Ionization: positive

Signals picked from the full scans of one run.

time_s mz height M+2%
53 283.024 9.0e3 -
53 204.061 8.8e3 -
53 118.065 6.7e3 -
53 401.102 5.4e3 -
53 317.997 7.1e3 7
53 121.064 6.7e3 -
53 266.033 2.7e4 -
53 220.026 4.8e3 -
56 189.007 9.8e3 -
56 132.102 1.9e4 -
56 86.096 1.9e4 -
56 216.053 1.8e4 -
57 279.092 7.2e3 -
57 248.149 1.4e4 -
58 298.040 6.2e3 -
59 298.043 6.2e3 -
59 257.979 4.6e3 -
59 255.945 6.0e3 -
60 176.038 8.5e3 -
61 132.102 6.1e4 -
61 86.096 3.3e4 -
61 301.143 1.3e4 -
61 347.148 1.2e4 -
61 432.239 1.1e4 -
61 319.153 1.0e4 -
61 234.065 7.8e3 -
61 300.005 7.4e3 -
61 470.185 7.3e3 -
61 399.110 6.7e3 -
61 200.076 5.6e3 -
61 364.138 5.1e3 -
61 241.981 3.1e4 -
61 88.953 2.3e4 -
61 141.000 1.7e4 -
61 77.039 1.4e4 -
61 198.941 1.4e4 -
61 194.154 1.1e4 -
61 318.880 1.0e4 -
61 88.022 1.0e4 -
61 91.053 6.2e3 -
61 280.097 6.2e3 -
61 368.845 5.1e3 -
62 216.056 5.2e4 -
63 298.040 6.5e3 -
64 385.129 6.9e3 -
64 158.961 5.6e3 -
64 307.085 7.2e3 -
65 185.023 4.9e3 -
67 189.006 4.6e3 -
67 158.027 2.4e4 -
69 165.046 6.7e3 -
71 236.070 2.5e4 -
72 175.047 5.9e3 -
74 236.073 2.6e4 -
74 298.042 7.5e3 -
75 130.966 1.2e4 -
75 159.968 8.0e3 -
75 257.979 5.7e3 -
76 220.023 5.3e3 -
77 136.062 5.1e4 -
77 290.086 3.0e4 -
77 153.065 6.6e3 -
78 236.073 2.5e4 -
80 218.148 1.2e4 -
81 231.907 4.6e3 -
83 255.945 7.6e3 -
84 185.115 5.2e3 -
84 236.073 2.8e4 -
85 257.975 5.6e3 -
85 186.049 5.0e3 -
86 185.023 5.1e3 -
89 195.960 4.5e3 -
90 306.081 2.0e4 -
90 309.043 5.3e3 -
90 152.056 6.5e4 -
90 159.027 1.2e4 -
90 284.099 1.1e4 -
90 322.054 6.2e3 -
90 574.161 5.3e3 -
91 353.041 1.9e4 -
91 229.152 5.4e3 -
91 119.035 5.1e3 -
91 220.999 1.3e4 -
91 371.049 7.0e3 -
91 599.089 5.2e4 -
91 88.953 2.4e4 -
91 77.039 1.5e4 -
91 198.941 1.4e4 -
91 163.028 1.2e4 -
91 100.112 9.7e3 -
91 299.044 9.4e3 -
91 220.875 8.6e3 -
91 280.095 5.3e3 -
94 231.907 4.8e3 -
97 158.961 5.5e3 -
98 185.114 4.7e3 -
98 214.089 6.0e4 -
103 128.019 2.0e4 -
104 203.034 8.8e3 -
104 220.023 6.8e3 -
104 160.987 1.3e4 -
104 118.122 8.2e3 -
105 273.955 1.2e4 -
105 257.975 6.0e3 -
105 290.944 8.1e3 -
105 79.018 6.9e3 -
105 187.055 5.4e3 -
106 134.116 1.2e4 -
107 375.113 1.8e4 3
107 298.039 6.5e3 -
107 123.052 8.1e3 -
107 293.072 7.9e3 -
107 275.077 5.8e3 -
108 275.073 5.7e3 -
108 137.045 1.8e4 -
109 453.120 8.7e3 -
109 431.141 7.2e3 -
109 262.130 5.0e3 -
109 294.046 4.6e3 -
109 363.125 4.9e3 -
110 272.933 4.7e3 -
111 192.064 5.6e3 -
111 218.974 4.6e3 -
111 167.012 9.3e3 -
111 279.092 6.1e3 -
112 298.044 6.2e3 -
112 346.033 5.6e3 -
112 355.037 4.9e3 -
113 153.040 1.9e4 -
113 307.064 7.4e3 -
114 263.071 1.2e4 -
114 131.049 1.2e4 -
114 301.999 8.6e3 -
114 234.059 7.6e3 -
114 453.066 5.7e3 -
114 391.095 4.8e3 -
115 95.049 4.9e4 -
115 250.038 4.7e4 -
115 118.065 4.4e4 -
115 120.336 3.7e4 -
115 149.059 2.9e4 -
115 369.110 2.7e4 -
115 102.046 1.9e4 -
115 91.054 1.9e4 -
115 119.072 1.5e4 -
115 267.029 1.3e4 -
115 93.069 1.1e4 -
115 204.032 9.9e3 -
115 333.992 9.7e3 -
115 77.038 9.4e3 -
115 188.065 9.0e3 -
115 572.135 8.1e3 -
115 117.057 5.0e3 -
115 447.595 4.8e3 -
115 550.116 1.2e4 -
115 294.537 7.1e3 -
115 458.571 6.7e3 -
115 589.138 2.3e4 -
115 266.073 5.7e3 -
116 152.056 3.1e4 -
116 306.049 2.1e4 -
116 573.142 1.9e4 -
116 112.050 1.8e4 -
116 462.101 1.4e4 -
116 372.100 9.6e3 -
116 314.047 8.9e3 -
116 476.037 7.9e3 -
116 136.061 6.7e3 -
116 315.054 5.7e3 -
116 287.076 5.2e3 -
116 298.173 5.1e3 -
116 447.059 5.0e3 -
116 307.063 1.1e4 -
116 279.096 8.9e3 -
116 367.148 2.7e4 -
117 336.068 1.5e4 -
117 478.571 4.8e3 -
118 451.601 4.9e3 -
118 240.102 1.2e4 -
118 346.963 9.8e3 -
118 347.215 7.5e3 -
118 488.234 2.9e4 -
118 574.127 2.9e4 -
118 306.542 1.5e4 -
118 263.593 8.3e3 -
118 250.093 8.0e3 -
118 236.073 7.0e3 -
118 315.547 6.0e3 -
119 305.086 1.4e4 -
119 314.127 1.2e4 -
119 552.735 6.6e3 -
119 590.125 8.6e3 -
119 509.220 6.1e3 -
119 282.119 4.6e3 -
120 364.876 3.1e4 -
120 546.804 5.7e3 -
120 472.764 5.6e3 -
121 241.981 3.0e4 -
121 316.055 2.5e4 -
121 88.953 2.0e4 -
